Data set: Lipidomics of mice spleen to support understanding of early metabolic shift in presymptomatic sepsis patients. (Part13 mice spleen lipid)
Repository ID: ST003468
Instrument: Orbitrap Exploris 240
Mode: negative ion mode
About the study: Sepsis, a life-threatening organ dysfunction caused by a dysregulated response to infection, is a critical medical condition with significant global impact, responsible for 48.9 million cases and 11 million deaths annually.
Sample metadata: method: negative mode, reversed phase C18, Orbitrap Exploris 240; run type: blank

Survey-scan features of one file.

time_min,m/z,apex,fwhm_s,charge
11.50,836.779,2.7e4,37,-
11.50,562.816,2.3e4,11,-
11.51,743.139,2.9e4,18,-
11.52,241.057,2.5e4,9,-
11.52,212.929,2.3e4,30,-
11.52,579.804,2.3e4,4,-
11.53,384.875,4.3e4,49,-
11.53,755.761,2.6e4,17,-
11.54,420.068,3.0e4,17,-
11.54,790.781,2.5e4,6,-
11.56,696.794,2.7e4,23,-
11.57,518.832,3.4e4,84,-
11.57,660.000,2.7e4,8,-
11.58,712.774,3.1e4,48,-
11.58,436.816,2.6e4,9,-
11.58,596.010,2.3e4,19,-
11.59,223.848,3.1e4,25,-
11.60,554.869,4.7e4,22,-
11.60,551.800,3.1e4,27,-
11.60,693.791,2.5e4,17,-
11.60,503.066,2.5e4,11,-
11.61,722.795,3.9e4,21,-
11.61,530.866,2.3e4,8,-
11.62,564.830,3.4e4,28,-
11.62,712.838,2.8e4,27,-
11.63,500.844,2.5e4,9,-
11.63,784.765,2.4e4,5,-
11.64,521.991,2.9e4,34,-
11.64,731.177,2.4e4,11,-
11.64,517.833,2.3e4,25,-
11.67,354.913,2.9e4,14,-
11.67,508.817,2.8e4,23,-
11.67,284.899,2.5e4,6,-
11.68,589.833,2.6e4,19,-
11.69,577.084,2.5e4,9,-
11.69,366.905,2.3e4,7,-
11.70,227.795,4.6e4,6,-
11.70,328.880,2.4e4,19,-
11.71,616.839,2.4e4,11,-
11.71,462.879,2.4e4,21,-
11.72,686.772,3.3e4,39,-
11.72,393.171,2.6e4,27,-
11.73,326.904,3.1e4,52,-
11.73,319.889,3.1e4,29,-
11.73,342.825,2.6e4,7,-
11.73,241.882,2.3e4,20,-
11.73,312.857,2.3e4,13,-
11.73,203.060,2.3e4,34,-
11.74,381.858,2.5e4,17,-
11.75,603.809,2.8e4,32,-
11.75,229.881,2.4e4,32,-
11.77,367.906,2.9e4,13,-
11.77,594.123,2.7e4,75,-
11.77,513.169,2.5e4,37,-
11.77,507.121,2.3e4,7,-
11.78,351.941,5.5e4,129,-
11.78,305.900,3.0e4,89,-
11.78,379.935,2.8e4,94,-
11.78,790.783,2.3e4,11,-
11.79,541.839,3.5e4,42,-
11.80,505.802,3.2e4,48,-
11.80,244.849,2.4e4,31,-
11.81,370.886,2.5e4,44,-
11.81,213.870,2.4e4,10,-
11.82,576.802,3.8e4,13,-
11.83,309.895,2.5e4,11,-
11.83,385.893,2.4e4,7,-
11.84,216.781,2.3e4,8,-
11.86,267.848,3.6e4,13,-
11.86,243.947,2.5e4,57,-
11.90,566.774,2.9e4,5,-
11.90,587.978,2.4e4,25,-
11.91,634.760,3.0e4,21,-
11.91,281.950,2.7e4,19,-
11.91,243.956,2.3e4,12,-
11.93,229.881,2.3e4,6,-
11.93,227.495,2.3e4,6,-
11.94,702.747,2.5e4,7,-
11.95,211.949,3.5e4,3,-
11.95,379.156,2.4e4,26,-
11.95,593.853,2.3e4,5,-
11.95,221.852,2.3e4,5,-
11.95,436.816,2.3e4,13,-
11.96,634.821,3.1e4,23,-
11.96,491.830,2.6e4,11,-
11.97,743.139,3.1e4,51,-
11.97,381.859,2.8e4,73,-
11.97,309.174,2.7e4,26,-
11.97,503.066,2.5e4,12,-
11.97,519.850,2.3e4,29,-
11.99,441.892,2.6e4,21,-
11.99,342.825,2.4e4,17,-
11.99,712.774,2.3e4,5,-
11.99,223.848,2.3e4,11,-
12.00,585.981,2.9e4,34,-
12.00,755.761,2.8e4,10,-
12.00,448.100,2.6e4,19,-
12.00,573.790,2.5e4,21,-
12.01,565.281,3.4e4,6,-
12.01,603.809,3.2e4,26,-
12.01,577.085,3.1e4,7,-
12.01,479.801,2.4e4,17,-
12.01,690.844,2.3e4,8,-
12.01,706.759,2.3e4,9,-
12.02,322.887,3.9e4,24,-
12.02,277.821,3.0e4,56,-
12.02,596.010,2.5e4,22,-
12.03,274.960,3.1e4,11,-
12.03,411.881,2.6e4,15,-
12.03,506.133,2.4e4,23,-
12.03,281.950,2.4e4,13,-
12.05,436.877,2.9e4,40,-
12.07,443.832,2.3e4,7,-
12.09,498.848,5.4e4,80,-
12.09,308.935,3.0e4,30,-
12.09,299.919,2.8e4,28,-
12.09,569.846,2.7e4,15,-
12.09,655.159,2.3e4,15,-
12.11,224.028,2.4e4,9,-
12.11,556.813,2.4e4,10,-
12.12,508.816,3.1e4,22,-
12.12,521.990,2.8e4,23,-
12.12,517.112,2.7e4,7,-
12.12,589.833,2.5e4,7,-
12.12,221.852,2.4e4,9,-
12.13,291.884,3.6e4,31,-
12.13,712.838,2.5e4,11,-
12.13,582.819,2.4e4,10,-
12.13,650.800,2.4e4,8,-
12.13,803.196,2.4e4,16,-
12.13,203.060,2.3e4,32,-
12.13,229.881,2.3e4,11,-
12.14,458.861,2.6e4,19,-
12.15,258.916,2.3e4,23,-
12.16,517.833,2.4e4,12,-
12.17,240.059,2.6e4,46,-
12.17,790.783,2.6e4,14,-
12.17,301.944,2.3e4,16,-
12.20,227.796,3.7e4,12,-
12.21,234.912,2.6e4,28,-
12.21,238.872,2.5e4,38,-
12.22,299.905,3.4e4,51,-
12.23,696.794,3.0e4,26,-
12.23,551.799,2.9e4,35,-
12.23,436.817,2.5e4,6,-
12.24,564.830,2.3e4,4,-
12.24,563.832,2.3e4,13,-
12.25,390.873,2.5e4,7,-
12.26,356.923,5.7e4,58,-
12.26,748.743,2.7e4,32,-
12.26,241.883,2.4e4,28,-
12.27,379.156,2.7e4,15,-
12.28,272.959,3.6e4,17,-
12.28,514.833,3.5e4,73,-
12.28,505.801,3.3e4,48,-
12.28,307.856,2.4e4,10,-
12.29,722.795,3.4e4,22,-
12.29,706.759,2.3e4,11,-
12.31,460.875,2.4e4,27,-
12.31,573.789,2.3e4,16,-
12.32,644.788,3.5e4,10,-
12.32,686.773,2.8e4,7,-
12.32,504.803,2.5e4,6,-
12.32,569.845,2.5e4,6,-
12.33,253.772,2.8e4,24,-
12.34,693.791,2.9e4,16,-
12.34,728.812,2.3e4,7,-
12.35,361.889,3.1e4,32,-
12.35,491.359,2.9e4,38,-
12.37,278.828,3.9e4,56,-
12.38,457.879,4.4e4,22,-
12.38,280.905,2.7e4,31,-
12.38,671.797,2.4e4,9,-
12.39,254.924,2.5e4,5,-
12.39,780.762,2.5e4,8,-
12.40,628.806,3.8e4,56,-
12.42,304.925,2.5e4,6,-
12.43,208.936,2.7e4,77,-
12.44,576.803,3.9e4,13,-
12.44,500.845,2.7e4,38,-
12.45,712.838,2.9e4,17,-
12.45,247.840,2.6e4,86,-
12.46,803.196,3.1e4,23,-
12.46,223.848,2.7e4,46,-
12.47,774.808,4.2e4,42,-
12.49,492.831,3.4e4,21,-
12.49,230.766,3.3e4,42,-
12.50,622.856,3.8e4,38,-
12.52,544.184,2.7e4,38,-
12.53,585.981,2.6e4,18,-
12.54,427.858,5.7e4,39,-
12.54,491.830,2.7e4,8,-
12.55,513.169,3.4e4,38,-
12.55,582.881,3.0e4,10,-
12.55,258.916,2.5e4,5,-
12.55,596.010,2.4e4,21,-
12.55,731.177,2.4e4,60,-
12.55,253.772,2.3e4,23,-
12.56,508.816,3.3e4,6,-
12.56,680.755,3.2e4,15,-
12.56,634.760,2.6e4,14,-
12.56,563.833,2.6e4,16,-
12.56,342.824,2.4e4,13,-
12.57,473.851,4.3e4,84,-
12.57,566.774,2.6e4,27,-
12.57,432.857,2.5e4,11,-
12.57,804.196,2.4e4,10,-
12.58,411.881,2.4e4,16,-
12.59,328.881,2.6e4,23,-
12.61,634.822,3.1e4,36,-
12.61,309.895,2.6e4,57,-
12.61,582.816,2.3e4,8,-
12.63,1046.125,2.3e4,6,-
12.64,359.871,3.8e4,26,-
12.64,203.060,2.6e4,10,-
12.64,564.829,2.4e4,13,-
12.65,565.282,2.3e4,9,-
12.66,625.803,4.1e4,44,-
12.66,617.226,3.4e4,73,-
12.67,297.047,2.5e4,18,-
12.69,521.991,3.0e4,19,-
12.69,712.839,3.0e4,10,-
12.70,525.866,3.1e4,59,-
12.70,329.085,2.8e4,12,-
12.70,696.793,2.8e4,9,-
12.70,216.937,2.3e4,5,-
12.70,437.848,2.3e4,13,-
12.71,293.884,2.3e4,5,-
12.73,722.795,3.2e4,25,-
12.73,216.781,2.8e4,7,-
12.73,244.849,2.6e4,49,-
12.73,241.057,2.5e4,21,-
12.74,515.115,2.3e4,13,-
12.75,680.755,3.3e4,13,-
12.75,491.830,2.8e4,23,-
12.75,743.139,2.8e4,7,-
12.75,400.783,2.6e4,5,-
12.76,594.123,2.8e4,9,-
12.77,211.831,3.1e4,14,-
12.77,634.760,2.9e4,16,-
12.77,443.831,2.4e4,10,-
12.78,213.870,3.8e4,13,-
12.78,342.825,2.8e4,9,-
12.78,520.832,2.4e4,7,-
12.79,224.028,2.8e4,13,-
12.79,240.059,2.7e4,9,-
12.80,238.932,3.2e4,55,-
12.81,660.825,3.1e4,24,-
12.81,551.800,2.8e4,17,-
12.81,693.791,2.8e4,28,-
12.81,223.899,2.6e4,13,-
12.81,462.116,2.4e4,5,-
12.82,281.854,2.3e4,19,-
12.83,479.800,2.5e4,6,-
12.85,690.779,2.5e4,13,-
12.86,315.965,4.8e4,38,-
12.86,712.774,3.3e4,40,-
12.86,503.066,2.5e4,12,-
12.86,655.159,2.3e4,4,-
12.87,213.870,2.9e4,15,-
12.87,222.028,2.3e4,13,-
12.88,790.783,2.8e4,7,-
12.88,755.761,2.8e4,38,-
12.88,506.132,2.7e4,11,-
12.88,560.886,2.6e4,39,-
12.88,585.981,2.4e4,4,-
12.89,362.873,4.3e4,19,-
12.90,323.900,3.5e4,85,-
12.90,564.829,2.8e4,15,-
12.91,460.876,2.8e4,5,-
12.91,621.788,2.4e4,7,-
12.91,582.880,2.3e4,17,-
12.92,603.810,3.1e4,19,-
12.92,634.823,3.1e4,19,-
12.92,416.847,2.3e4,4,-
12.93,836.778,2.6e4,17,-
12.93,508.816,2.5e4,13,-
12.93,342.825,2.3e4,3,-
12.95,712.839,2.7e4,10,-
12.95,326.904,2.5e4,14,-
12.97,203.844,4.4e4,11,-
12.97,671.796,2.8e4,5,-
12.97,319.889,2.4e4,18,-
12.98,458.861,2.7e4,8,-
12.98,243.947,2.6e4,45,-
12.99,253.772,2.3e4,9,-
13.00,722.795,2.9e4,8,-
13.02,768.791,3.0e4,5,-
13.06,272.959,2.3e4,26,-
13.07,223.848,2.4e4,18,-
13.08,208.937,3.1e4,10,-
13.08,221.850,2.9e4,32,-
13.08,202.073,2.6e4,6,-
13.08,203.060,2.4e4,11,-
13.09,277.821,3.2e4,10,-
13.09,569.846,3.1e4,20,-
13.10,204.957,3.0e4,14,-
13.10,305.900,2.8e4,21,-
13.10,774.808,2.7e4,5,-
13.10,227.496,2.5e4,8,-
13.10,246.892,2.4e4,7,-
13.11,353.200,3.1e4,17,-
13.12,233.931,2.7e4,8,-
13.13,337.206,2.9e4,9,-
13.13,614.227,2.8e4,6,-
13.14,291.200,4.5e4,10,-
13.14,609.195,4.0e4,9,-
13.14,419.074,3.5e4,10,-
13.14,447.106,3.3e4,8,-
13.14,299.905,3.2e4,46,-
13.14,463.896,3.1e4,8,-
13.14,234.912,2.9e4,7,-
13.14,491.829,2.8e4,3,-
13.14,507.121,2.6e4,21,-
13.14,609.825,2.3e4,7,-
13.15,354.913,3.6e4,11,-
13.15,389.891,3.3e4,49,-
13.15,248.849,3.1e4,7,-
13.17,340.203,5.0e4,28,-
13.17,222.811,4.7e4,49,-
13.17,517.112,4.3e4,11,-
13.17,490.112,3.2e4,11,-
13.18,629.202,2.7e4,4,-
13.19,305.216,4.1e4,14,-
13.19,575.179,3.0e4,9,-
13.20,506.133,5.4e4,22,-
13.20,407.187,4.1e4,14,-
13.20,1214.102,3.7e4,4,-
13.20,225.025,3.0e4,8,-
13.20,454.134,2.8e4,15,-
13.20,577.176,2.7e4,4,-
13.21,265.886,5.5e4,55,-
13.21,1215.105,5.3e4,4,-
13.21,466.160,4.2e4,7,-
13.21,1198.189,3.8e4,5,-
13.21,545.188,3.2e4,5,-
13.21,303.913,3.0e4,8,-
13.21,224.028,3.0e4,19,-
13.22,293.179,5.5e4,24,-
13.22,240.059,4.9e4,7,-
13.22,743.139,4.9e4,13,-
13.22,318.937,4.6e4,56,-
13.22,1256.144,4.5e4,7,-
13.22,566.835,4.2e4,16,-
13.22,445.109,3.7e4,39,-
13.22,284.899,3.5e4,17,-
13.22,259.897,3.3e4,9,-
13.22,465.247,3.1e4,12,-
13.22,246.853,2.8e4,9,-
13.23,514.164,5.7e4,21,-
13.23,457.879,3.7e4,17,-
13.23,804.196,3.4e4,5,-
13.23,298.156,3.1e4,31,-
13.23,803.196,3.1e4,18,-
13.23,247.983,3.0e4,6,-
13.23,320.875,2.7e4,193,-
13.23,267.848,2.4e4,4,-
13.24,391.887,5.1e4,20,-
13.24,309.895,4.9e4,23,-
13.24,274.960,4.7e4,10,-
13.24,492.898,4.5e4,23,-
13.24,525.144,3.5e4,16,-
13.25,222.842,3.8e4,5,-
13.25,401.924,3.6e4,8,-
13.26,289.938,2.7e4,6,-
13.26,227.796,2.6e4,5,-
13.27,535.288,3.8e4,19,-
13.27,248.849,3.4e4,7,-
13.28,610.191,5.0e4,29,-
13.28,281.950,4.0e4,12,-
13.28,384.160,3.8e4,25,-
13.28,556.814,3.1e4,4,-
13.28,730.178,2.9e4,7,-
13.30,544.184,5.6e4,27,-
13.30,500.141,4.7e4,27,-
13.30,458.129,4.2e4,20,-
13.30,554.213,3.1e4,5,-
13.30,452.922,3.1e4,10,-
13.30,280.826,2.4e4,5,-
13.31,608.331,5.8e4,33,-
13.31,517.112,4.6e4,10,-
13.31,634.822,3.9e4,10,-
13.31,557.816,3.7e4,7,-
13.31,234.912,2.9e4,10,-
13.31,296.882,2.9e4,5,-
13.32,620.220,4.9e4,27,-
13.32,566.146,4.8e4,26,-
13.32,299.905,3.5e4,22,-
13.32,546.183,3.5e4,20,-
13.32,310.858,2.9e4,8,-
13.32,592.837,2.8e4,7,-
13.33,447.106,3.6e4,9,-
13.34,609.195,5.2e4,18,-
13.34,631.199,3.2e4,7,-
13.34,305.917,3.1e4,7,-
13.35,706.820,4.5e4,8,-
13.35,419.074,3.3e4,9,-
13.35,562.148,2.9e4,5,-
13.36,584.206,5.7e4,29,-
13.36,297.047,4.5e4,31,-
